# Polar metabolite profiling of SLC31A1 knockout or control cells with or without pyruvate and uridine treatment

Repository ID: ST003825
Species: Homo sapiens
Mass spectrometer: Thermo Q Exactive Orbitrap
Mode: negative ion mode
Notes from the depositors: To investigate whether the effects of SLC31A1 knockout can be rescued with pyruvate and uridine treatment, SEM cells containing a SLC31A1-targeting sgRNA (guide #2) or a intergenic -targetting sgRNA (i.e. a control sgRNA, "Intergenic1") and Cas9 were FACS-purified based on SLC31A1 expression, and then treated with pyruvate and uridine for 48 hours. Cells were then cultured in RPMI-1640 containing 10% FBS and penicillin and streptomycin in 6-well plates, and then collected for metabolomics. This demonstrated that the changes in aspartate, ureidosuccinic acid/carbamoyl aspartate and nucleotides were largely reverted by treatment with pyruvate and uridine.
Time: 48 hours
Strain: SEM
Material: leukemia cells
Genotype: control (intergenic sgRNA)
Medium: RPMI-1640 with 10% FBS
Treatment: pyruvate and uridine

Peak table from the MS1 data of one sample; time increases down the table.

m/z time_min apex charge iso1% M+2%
261.085 7.13 9.1e4 - - -
141.019 7.14 1.0e6 - - -
87.009 7.14 9.7e5 - - -
201.041 7.14 9.7e5 - - -
243.051 7.14 8.0e5 1 14 -
153.019 7.14 7.4e5 - - -
351.012 7.14 3.9e5 - - -
183.030 7.14 3.7e5 - - -
144.030 7.14 2.5e5 - - -
151.061 7.14 1.5e5 - - -
182.046 7.14 1.1e5 - - -
283.045 7.14 1.1e5 - - -
170.046 7.14 1.1e5 - - -
259.046 7.16 7.7e5 - - -
113.024 7.16 7.0e5 - - -
189.021 7.16 6.6e5 - - -
187.025 7.16 5.0e5 - - -
214.036 7.16 2.4e5 - - -
381.990 7.16 2.2e5 - - -
187.098 7.16 1.9e5 - - -
469.084 7.16 1.9e5 - - -
225.041 7.16 1.5e5 - - -
140.035 7.16 1.3e5 - - -
105.048 7.16 1.3e5 - - -
279.036 7.16 1.2e5 - - -
279.072 7.16 1.0e5 - - -
335.044 7.16 7.0e4 - - -
362.993 7.18 1.4e6 1 21 -
106.023 7.18 1.1e6 - - -
398.957 7.18 9.4e5 - - -
130.015 7.18 9.2e5 - - -
416.947 7.18 8.6e5 - - -
287.058 7.18 8.1e5 1 17 -
164.989 7.18 8.0e5 - - -
106.996 7.18 6.0e5 - - -
245.015 7.18 5.1e5 - - -
108.004 7.18 4.8e5 - - -
330.046 7.18 4.8e5 - - -
277.995 7.18 4.7e5 - - -
278.013 7.18 4.5e5 - - -
154.003 7.18 4.4e5 - - -
168.984 7.18 4.3e5 - - -
226.018 7.18 3.7e5 - - -
242.028 7.18 3.5e5 1 29 -
125.024 7.18 3.4e5 - - -
135.056 7.18 3.3e5 - - -
363.038 7.18 3.0e5 1 17 -
166.054 7.18 2.5e5 - - -
200.985 7.18 2.5e5 - - -
126.020 7.18 2.2e5 - - -
244.007 7.18 2.1e5 - - -
118.030 7.18 2.1e5 - - -
153.946 7.18 2.1e5 - - -
152.035 7.18 2.0e5 - - -
232.052 7.18 2.0e5 - - -
331.049 7.18 2.0e5 - - -
219.175 7.18 2.0e5 - - -
302.052 7.18 1.8e5 - - -
291.072 7.18 1.7e5 - - -
176.028 7.18 1.7e5 - - -
121.041 7.18 1.7e5 - - -
234.051 7.18 1.5e5 - - -
198.986 7.18 1.4e5 - - -
382.983 7.18 1.4e5 - - -
151.994 7.18 1.4e5 - - -
347.044 7.18 1.3e5 - - -
407.064 7.18 1.2e5 - - -
458.903 7.18 1.2e5 - - -
246.005 7.18 1.2e5 - - -
245.078 7.18 1.1e5 - - -
233.155 7.18 1.1e5 - - -
299.041 7.18 1.1e5 - - -
154.981 7.18 1.0e5 - - -
246.062 7.18 9.9e4 - - -
301.069 7.20 1.7e5 - - -
369.003 7.20 1.4e5 - - -
453.089 7.21 6.9e5 - - -
530.120 7.21 2.1e5 - - -
104.990 7.21 1.4e5 - - -
475.069 7.21 9.4e4 - - -
451.073 7.21 7.1e4 - - -
487.094 7.23 3.5e5 1 20 -
393.068 7.23 1.3e5 - - -
107.024 7.23 3.3e5 - - -
345.083 7.23 3.2e5 1 19 -
297.047 7.23 3.2e5 - - -
183.000 7.23 2.5e5 - - -
532.120 7.23 1.7e5 1 28 -
261.050 7.23 1.2e5 - - -
251.041 7.23 1.2e5 - - -
260.054 7.23 1.2e5 - - -
131.024 7.23 9.2e4 - - -
261.043 7.23 8.2e4 - - -
218.035 7.26 1.5e6 - - -
190.094 7.26 1.5e6 - - -
180.067 7.26 1.2e6 1 11 -
350.976 7.26 1.1e6 - - -
586.993 7.26 8.9e5 1 22 -
276.987 7.26 7.9e5 - - -
304.037 7.26 6.5e5 - - -
260.993 7.26 5.1e5 - - -
273.976 7.26 4.1e5 - - -
275.980 7.26 4.1e5 - - -
253.002 7.26 3.1e5 - - -
303.975 7.26 2.9e5 - - -
261.980 7.26 2.3e5 - - -
406.044 7.26 2.1e5 - - -
127.040 7.26 1.5e5 - - -
213.040 7.26 1.4e5 - - -
135.986 7.26 1.4e5 - - -
114.020 7.26 1.2e5 - - -
169.062 7.26 1.0e5 - - -
189.091 7.26 9.9e4 - - -
84.009 7.26 9.2e4 - - -
339.003 7.26 7.4e4 - - -
142.051 7.26 7.1e4 - - -
374.078 7.28 3.7e5 - - -
531.116 7.28 6.1e5 - - -
154.003 7.28 1.8e5 - - -
137.024 7.28 1.7e5 - - -
96.009 7.28 1.5e5 - - -
157.014 7.28 1.2e5 - - -
471.100 7.28 1.2e5 - - -
145.051 7.28 1.2e5 - - -
375.075 7.30 1.4e6 1 15 -
476.086 7.30 2.7e5 - - -
449.057 7.30 1.1e5 1 15 -
127.004 7.31 1.1e6 - - -
137.036 7.31 3.1e5 - - -
74.025 7.31 1.9e5 - - -
120.038 7.31 1.2e5 - - -
197.996 7.31 1.2e5 - - -
129.030 7.31 1.1e5 - - -
154.996 7.31 9.7e4 - - -
139.005 7.31 9.2e4 - - -
263.058 7.31 8.4e4 - - -
468.100 7.31 7.8e4 - - -
154.047 7.31 7.7e4 - - -
229.987 7.33 1.4e6 - - -
350.976 7.33 1.1e6 - - -
394.938 7.33 3.3e5 - - -
275.980 7.33 2.4e5 - - -
401.057 7.33 2.3e5 - - -
273.976 7.33 2.0e5 - - -
105.023 7.33 1.9e5 - - -
303.975 7.33 1.7e5 - - -
118.015 7.33 1.5e5 - - -
201.982 7.33 1.3e5 - - -
139.051 7.33 1.3e5 - - -
155.035 7.33 1.3e5 - - -
352.971 7.33 1.2e5 - - -
228.013 7.33 1.2e5 - - -
225.004 7.33 1.1e5 - - -
276.073 7.33 1.0e5 - - -
321.985 7.33 9.4e4 - - -
395.171 7.33 7.7e4 - - -
202.044 7.33 7.3e4 - - -
76.970 7.36 3.6e5 - - -
229.035 7.36 2.7e5 - - -
221.030 7.36 2.5e5 - - -
116.035 7.36 1.9e5 - - -
425.057 7.36 1.9e5 1 27 -
199.991 7.36 1.8e5 - - -
784.155 7.36 1.3e5 - - -
347.062 7.36 1.3e5 1 18 -
170.046 7.36 1.1e5 - - -
115.076 7.36 9.4e4 - - -
130.999 7.36 9.3e4 - - -
503.086 7.36 9.0e4 - - -
109.029 7.36 8.8e4 - - -
408.047 7.36 8.5e4 - - -
352.015 7.36 7.3e4 - - -
405.048 7.36 7.2e4 - - -
284.268 7.36 7.1e4 - - -
251.997 7.38 9.4e4 - - -
256.023 7.38 7.4e4 - - -
206.031 7.38 1.1e6 - - -
320.043 7.38 2.5e5 - - -
157.123 7.38 2.2e5 - - -
131.018 7.38 2.1e5 - - -
248.078 7.38 1.9e5 - - -
197.977 7.38 1.4e5 - - -
160.025 7.38 1.2e5 - - -
212.002 7.38 1.2e5 - - -
398.058 7.38 1.1e5 - - -
505.103 7.38 9.4e4 - - -
322.981 7.38 8.7e4 - - -
156.996 7.38 7.5e4 - - -
419.064 7.40 1.4e5 - - -
149.046 7.41 6.2e5 - - -
258.034 7.41 1.9e5 - - -
474.087 7.41 1.3e5 - - -
256.237 7.41 1.2e5 - - -
151.994 7.41 1.0e5 - - -
404.044 7.41 8.7e4 - - -
169.051 7.41 7.6e4 - - -
132.030 7.41 7.2e4 - - -
162.041 7.43 7.2e5 - - -
325.998 7.43 1.6e5 - - -
366.970 7.43 1.1e5 - - -
